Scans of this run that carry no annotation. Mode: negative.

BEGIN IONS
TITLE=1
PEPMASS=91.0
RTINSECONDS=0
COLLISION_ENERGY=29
90.6 999
89.0 4
73.0 1
END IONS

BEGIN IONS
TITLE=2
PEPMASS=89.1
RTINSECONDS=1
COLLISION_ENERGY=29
88.8 999
87.8 89
END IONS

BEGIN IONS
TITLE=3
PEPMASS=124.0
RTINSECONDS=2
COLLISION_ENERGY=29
79.7 999
61.7 919
123.9 480
92.2 70
105.9 63
103.9 61
104.8 55
59.7 50
96.8 35
92.8 32
89.1 20
77.0 13
58.9 12
END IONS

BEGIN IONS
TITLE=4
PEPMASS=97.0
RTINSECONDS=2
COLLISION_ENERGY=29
96.7 999
52.7 38
END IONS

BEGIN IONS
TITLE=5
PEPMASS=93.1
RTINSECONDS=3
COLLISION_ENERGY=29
92.7 999
91.8 44
END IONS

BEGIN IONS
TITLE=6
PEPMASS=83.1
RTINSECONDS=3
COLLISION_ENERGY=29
82.8 999
END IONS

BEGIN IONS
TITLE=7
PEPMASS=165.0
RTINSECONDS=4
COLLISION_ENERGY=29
120.9 999
136.9 709
149.0 639
101.8 552
165.0 333
136.0 301
132.8 298
102.8 256
74.7 183
92.9 165
73.8 156
147.0 148
121.8 114
86.8 110
END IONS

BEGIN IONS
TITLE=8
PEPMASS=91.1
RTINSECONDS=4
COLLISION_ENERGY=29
90.9 999
88.9 6
END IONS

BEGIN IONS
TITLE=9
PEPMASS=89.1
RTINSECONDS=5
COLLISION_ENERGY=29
88.8 999
71.0 2
END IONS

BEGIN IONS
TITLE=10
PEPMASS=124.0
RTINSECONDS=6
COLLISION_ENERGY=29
61.8 999
79.6 829
123.7 400
79.0 65
105.0 50
103.8 39
92.1 35
76.8 27
120.8 19
59.7 18
105.9 15
103.2 14
END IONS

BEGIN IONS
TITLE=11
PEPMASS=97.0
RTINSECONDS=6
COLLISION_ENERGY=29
96.8 999
52.6 40
END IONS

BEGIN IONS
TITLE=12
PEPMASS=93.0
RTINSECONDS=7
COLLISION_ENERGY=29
92.8 999
73.0 3
END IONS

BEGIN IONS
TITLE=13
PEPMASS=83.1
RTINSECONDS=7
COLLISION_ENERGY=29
82.7 999
END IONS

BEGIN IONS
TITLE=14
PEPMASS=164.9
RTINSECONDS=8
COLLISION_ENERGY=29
120.9 999
149.0 929
101.9 724
136.9 706
135.9 293
100.8 275
165.1 266
132.8 233
102.9 232
73.8 209
74.8 147
122.0 130
92.7 121
135.0 108
END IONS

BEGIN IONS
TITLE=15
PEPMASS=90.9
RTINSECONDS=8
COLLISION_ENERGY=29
90.7 999
90.0 99
END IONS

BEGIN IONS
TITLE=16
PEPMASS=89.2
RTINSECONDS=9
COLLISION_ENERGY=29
88.8 999
END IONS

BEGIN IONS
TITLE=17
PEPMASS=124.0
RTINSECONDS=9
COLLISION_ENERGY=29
61.8 999
79.6 678
123.9 455
105.0 83
59.8 32
92.7 23
78.5 22
103.8 13
END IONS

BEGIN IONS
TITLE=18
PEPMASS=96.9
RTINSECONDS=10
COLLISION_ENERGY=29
96.7 999
52.7 49
END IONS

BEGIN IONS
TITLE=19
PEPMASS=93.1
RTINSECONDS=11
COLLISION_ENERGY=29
92.7 999
91.8 34
END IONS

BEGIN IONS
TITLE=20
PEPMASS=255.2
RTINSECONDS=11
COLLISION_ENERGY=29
255.3 999
237.2 484
211.1 93
195.1 85
210.3 71
238.0 68
84.7 57
224.0 56
116.5 46
194.1 44
209.1 39
112.8 38
161.0 27
193.1 23
END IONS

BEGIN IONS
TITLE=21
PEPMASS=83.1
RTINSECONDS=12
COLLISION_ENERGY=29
82.8 999
END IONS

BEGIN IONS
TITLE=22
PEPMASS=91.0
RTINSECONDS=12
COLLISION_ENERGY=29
90.9 999
90.0 118
END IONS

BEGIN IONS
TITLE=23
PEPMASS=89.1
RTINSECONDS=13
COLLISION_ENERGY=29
88.7 999
END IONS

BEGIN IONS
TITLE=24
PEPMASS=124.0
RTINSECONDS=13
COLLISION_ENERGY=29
61.7 999
79.7 691
124.0 363
104.0 64
104.8 51
105.9 42
78.2 20
91.8 19
93.8 19
92.8 13
95.7 11
END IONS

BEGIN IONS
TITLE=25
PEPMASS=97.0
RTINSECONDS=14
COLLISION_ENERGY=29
96.6 999
52.7 34
END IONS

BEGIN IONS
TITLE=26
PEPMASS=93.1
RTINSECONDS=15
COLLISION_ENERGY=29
92.7 999
91.9 69
END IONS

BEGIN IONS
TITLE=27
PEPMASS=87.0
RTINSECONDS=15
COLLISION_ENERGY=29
86.8 999
86.0 95
END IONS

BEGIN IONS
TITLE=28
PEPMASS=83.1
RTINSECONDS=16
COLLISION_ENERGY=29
82.7 999
82.0 33
END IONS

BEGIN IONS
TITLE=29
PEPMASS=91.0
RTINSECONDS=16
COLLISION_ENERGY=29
90.8 999
61.1 2
END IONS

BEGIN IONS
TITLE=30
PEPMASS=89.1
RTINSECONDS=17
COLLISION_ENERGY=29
88.8 999
87.8 69
END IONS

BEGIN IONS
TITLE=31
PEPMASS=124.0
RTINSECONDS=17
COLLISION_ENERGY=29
61.8 999
79.7 721
123.8 306
104.8 86
91.8 44
104.0 26
92.8 17
59.8 16
108.9 16
105.9 14
END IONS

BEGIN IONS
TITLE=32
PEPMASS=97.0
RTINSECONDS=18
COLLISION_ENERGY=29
96.7 999
52.7 47
END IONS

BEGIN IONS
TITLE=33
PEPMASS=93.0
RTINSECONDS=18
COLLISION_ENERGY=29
92.6 999
72.9 3
END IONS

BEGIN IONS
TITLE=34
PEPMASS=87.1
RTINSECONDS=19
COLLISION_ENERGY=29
86.7 999
85.8 40
END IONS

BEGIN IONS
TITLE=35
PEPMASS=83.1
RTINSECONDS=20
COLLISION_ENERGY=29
82.7 999
END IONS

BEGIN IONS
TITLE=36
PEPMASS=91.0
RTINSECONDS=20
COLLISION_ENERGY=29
90.8 999
70.9 2
END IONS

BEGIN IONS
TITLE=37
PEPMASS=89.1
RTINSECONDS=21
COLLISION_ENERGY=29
88.7 999
87.7 56
END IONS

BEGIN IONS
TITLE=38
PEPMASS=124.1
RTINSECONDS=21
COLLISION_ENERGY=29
61.7 999
79.9 577
123.8 360
79.3 312
104.8 83
59.9 38
105.8 26
93.0 24
91.9 19
76.0 12
120.7 12
END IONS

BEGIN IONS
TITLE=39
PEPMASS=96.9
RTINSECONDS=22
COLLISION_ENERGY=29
96.7 999
52.8 35
93.1 1
END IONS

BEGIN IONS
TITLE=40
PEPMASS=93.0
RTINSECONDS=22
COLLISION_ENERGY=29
92.7 999
91.8 39
END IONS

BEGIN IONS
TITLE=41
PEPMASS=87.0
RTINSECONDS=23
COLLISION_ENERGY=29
86.9 999
85.9 82
END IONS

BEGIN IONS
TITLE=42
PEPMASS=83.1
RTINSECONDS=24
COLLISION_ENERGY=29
82.7 999
END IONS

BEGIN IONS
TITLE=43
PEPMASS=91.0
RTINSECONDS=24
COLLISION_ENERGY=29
90.7 999
89.8 94
END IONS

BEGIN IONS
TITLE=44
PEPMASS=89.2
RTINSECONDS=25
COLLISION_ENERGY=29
88.8 999
87.9 41
END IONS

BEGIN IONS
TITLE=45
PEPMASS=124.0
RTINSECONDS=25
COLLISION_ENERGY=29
61.7 999
79.6 834
123.8 361
79.0 85
103.8 70
104.8 66
105.8 33
92.8 29
91.9 21
120.8 10
END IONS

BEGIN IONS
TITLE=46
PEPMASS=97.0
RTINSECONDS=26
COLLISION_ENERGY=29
96.7 999
52.7 38
51.0 1
END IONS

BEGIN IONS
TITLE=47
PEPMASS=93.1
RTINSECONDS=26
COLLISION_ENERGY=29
62.1 999
60.9 447
END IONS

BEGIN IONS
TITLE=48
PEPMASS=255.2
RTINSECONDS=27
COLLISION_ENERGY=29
255.2 999
237.0 772
211.2 237
238.2 168
195.1 164
233.1 88
168.9 65
213.0 60
214.2 59
179.9 38
129.0 35
164.2 35
190.9 26
END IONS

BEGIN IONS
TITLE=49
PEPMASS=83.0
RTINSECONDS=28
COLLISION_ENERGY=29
82.8 999
END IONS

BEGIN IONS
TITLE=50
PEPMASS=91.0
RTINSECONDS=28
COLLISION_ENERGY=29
90.9 999
90.2 273
END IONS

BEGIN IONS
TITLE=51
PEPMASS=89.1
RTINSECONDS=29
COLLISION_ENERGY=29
88.8 999
87.9 79
END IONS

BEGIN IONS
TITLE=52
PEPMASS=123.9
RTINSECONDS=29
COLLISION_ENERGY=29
61.8 999
79.8 538
123.9 491
79.1 267
105.0 104
104.4 55
92.7 47
59.7 41
105.9 15
94.8 14
END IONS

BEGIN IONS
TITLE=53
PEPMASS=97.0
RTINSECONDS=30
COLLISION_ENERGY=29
96.9 999
52.7 47
END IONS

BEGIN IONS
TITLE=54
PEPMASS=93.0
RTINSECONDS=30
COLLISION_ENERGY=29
92.7 999
91.8 41
END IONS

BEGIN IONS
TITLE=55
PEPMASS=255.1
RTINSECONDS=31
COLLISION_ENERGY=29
255.2 999
237.1 147
192.0 112
153.0 107
196.9 103
242.4 80
212.3 56
94.8 51
186.8 43
211.1 34
247.0 32
225.1 26
198.8 22
214.1 21
END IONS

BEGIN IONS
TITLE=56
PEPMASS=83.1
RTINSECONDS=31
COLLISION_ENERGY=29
82.7 999
END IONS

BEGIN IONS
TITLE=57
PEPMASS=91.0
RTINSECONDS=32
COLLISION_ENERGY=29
90.7 999
58.9 3
71.9 1
70.9 1
END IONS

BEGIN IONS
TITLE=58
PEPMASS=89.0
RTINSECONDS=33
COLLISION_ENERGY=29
88.8 999
70.9 1
58.9 1
END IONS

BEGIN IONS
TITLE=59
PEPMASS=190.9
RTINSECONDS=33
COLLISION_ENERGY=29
110.8 999
172.9 365
129.0 22
130.8 11
END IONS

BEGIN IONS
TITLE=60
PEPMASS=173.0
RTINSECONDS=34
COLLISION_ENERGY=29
128.8 999
110.8 589
84.9 26
173.0 13
129.9 11
154.0 10
END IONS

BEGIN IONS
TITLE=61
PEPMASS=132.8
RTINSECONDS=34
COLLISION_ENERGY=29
132.8 999
115.0 139
70.9 3
END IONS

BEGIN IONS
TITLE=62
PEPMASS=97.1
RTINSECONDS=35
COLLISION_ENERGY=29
96.9 999
END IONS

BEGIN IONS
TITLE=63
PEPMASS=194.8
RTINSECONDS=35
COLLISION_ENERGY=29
96.7 999
176.8 10
132.9 10
END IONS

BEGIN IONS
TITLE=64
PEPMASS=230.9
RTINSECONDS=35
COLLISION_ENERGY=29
96.8 999
132.8 37
END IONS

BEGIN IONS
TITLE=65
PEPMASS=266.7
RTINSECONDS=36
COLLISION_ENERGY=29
132.8 999
END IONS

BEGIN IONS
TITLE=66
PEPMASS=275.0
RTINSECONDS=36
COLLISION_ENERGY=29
158.9 999
157.9 252
114.9 87
257.0 58
160.0 40
256.1 15
END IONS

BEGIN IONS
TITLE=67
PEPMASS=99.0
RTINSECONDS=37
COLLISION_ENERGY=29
98.9 999
54.6 20
END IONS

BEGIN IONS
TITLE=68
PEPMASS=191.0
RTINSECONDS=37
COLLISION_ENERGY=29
172.8 999
126.9 925
147.0 922
148.7 918
84.8 775
190.9 718
110.9 462
92.9 422
128.9 417
148.0 384
149.9 302
154.8 262
170.8 256
86.9 186
END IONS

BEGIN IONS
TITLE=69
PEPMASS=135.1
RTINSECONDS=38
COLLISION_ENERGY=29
134.8 999
116.8 62
90.7 34
88.9 29
74.9 18
115.9 9
END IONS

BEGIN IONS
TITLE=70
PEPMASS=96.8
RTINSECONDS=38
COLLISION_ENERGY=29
96.9 999
52.9 13
END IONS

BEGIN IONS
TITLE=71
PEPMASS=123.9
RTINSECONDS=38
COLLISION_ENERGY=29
61.8 999
79.6 726
123.8 88
END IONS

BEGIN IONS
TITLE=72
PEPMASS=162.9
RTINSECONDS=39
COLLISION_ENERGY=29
117.7 999
61.8 514
162.9 296
118.8 74
END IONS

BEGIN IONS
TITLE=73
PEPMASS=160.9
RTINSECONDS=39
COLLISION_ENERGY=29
116.8 999
END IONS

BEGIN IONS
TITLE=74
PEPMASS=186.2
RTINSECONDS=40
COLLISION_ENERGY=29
166.9 999
168.0 678
123.8 538
147.9 486
147.0 436
165.9 291
91.9 280
92.8 203
90.8 166
149.0 145
121.9 143
122.8 130
115.9 129
116.9 125
END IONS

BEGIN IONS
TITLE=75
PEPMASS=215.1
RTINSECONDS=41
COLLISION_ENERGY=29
179.0 999
160.9 39
118.9 23
143.0 12
END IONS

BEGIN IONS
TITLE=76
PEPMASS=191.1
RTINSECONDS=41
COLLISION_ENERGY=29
128.9 999
146.8 79
126.9 19
173.0 16
84.8 15
190.9 10
END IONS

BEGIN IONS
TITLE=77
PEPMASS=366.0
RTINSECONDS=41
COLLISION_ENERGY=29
179.0 999
276.1 272
185.8 238
184.9 81
160.9 67
306.0 48
142.9 38
204.0 35
112.8 34
118.9 32
180.0 31
277.2 31
347.9 30
130.8 24
END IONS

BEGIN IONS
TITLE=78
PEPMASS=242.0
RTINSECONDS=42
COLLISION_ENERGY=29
211.0 999
214.8 696
224.0 688
168.9 541
223.1 405
199.0 347
211.8 346
196.9 322
225.2 229
180.7 216
179.0 215
242.1 184
198.2 183
225.9 168
END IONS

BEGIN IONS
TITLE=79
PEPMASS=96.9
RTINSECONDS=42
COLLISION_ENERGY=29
96.6 999
52.7 17
END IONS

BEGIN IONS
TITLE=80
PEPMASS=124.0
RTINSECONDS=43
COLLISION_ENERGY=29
61.7 999
79.5 741
123.8 101
104.9 73
103.9 20
91.9 18
92.8 15
105.8 15
END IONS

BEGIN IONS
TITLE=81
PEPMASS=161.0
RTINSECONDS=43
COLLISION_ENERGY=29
116.8 999
130.8 51
112.9 50
142.9 24
132.9 23
100.9 20
88.8 19
160.9 19
96.9 13
END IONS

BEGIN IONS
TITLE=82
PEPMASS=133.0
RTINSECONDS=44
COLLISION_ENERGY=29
132.8 999
114.9 278
88.9 12
86.7 10
END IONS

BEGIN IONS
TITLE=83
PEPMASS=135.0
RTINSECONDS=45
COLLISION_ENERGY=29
134.9 999
90.8 311
116.9 159
88.9 81
74.8 64
115.9 61
115.1 6
END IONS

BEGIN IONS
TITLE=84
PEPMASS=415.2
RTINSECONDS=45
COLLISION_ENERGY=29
235.1 999
178.9 840
253.0 765
305.1 441
142.9 339
160.9 320
287.0 306
397.2 256
323.0 178
221.1 151
124.9 145
263.2 142
130.9 103
148.9 75
END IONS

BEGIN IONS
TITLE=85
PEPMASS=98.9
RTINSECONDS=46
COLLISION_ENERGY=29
98.7 999
54.8 27
61.9 1
END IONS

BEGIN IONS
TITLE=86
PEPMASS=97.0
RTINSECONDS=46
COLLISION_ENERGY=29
96.7 999
52.8 19
END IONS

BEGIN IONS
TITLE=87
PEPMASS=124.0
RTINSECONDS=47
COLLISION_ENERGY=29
61.8 999
79.8 556
79.1 222
123.8 98
104.9 36
103.9 20
91.8 10
END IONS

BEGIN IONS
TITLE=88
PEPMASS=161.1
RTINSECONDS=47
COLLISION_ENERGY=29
116.7 999
130.9 46
112.9 34
160.9 29
129.9 25
141.9 24
100.8 20
142.9 18
88.9 16
97.0 14
133.1 12
117.8 11
72.9 10
END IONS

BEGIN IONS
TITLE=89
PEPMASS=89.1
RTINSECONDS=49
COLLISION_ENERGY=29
88.8 999
70.8 17
END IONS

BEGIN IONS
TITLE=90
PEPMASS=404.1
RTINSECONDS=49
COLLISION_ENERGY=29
282.7 999
341.0 579
343.1 540
242.0 502
381.9 458
385.9 417
326.1 349
356.3 345
394.0 331
359.1 327
385.1 310
311.1 265
325.0 243
333.3 241
END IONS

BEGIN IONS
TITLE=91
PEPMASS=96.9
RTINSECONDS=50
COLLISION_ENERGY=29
96.8 999
52.8 16
END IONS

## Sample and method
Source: Nicotiana tabacum
Method: LC-MS negative ion mode, Thermo LTQ
Material: leaf
Strain: White Burley
Title: M-CMV infected Nicotiana tabacum
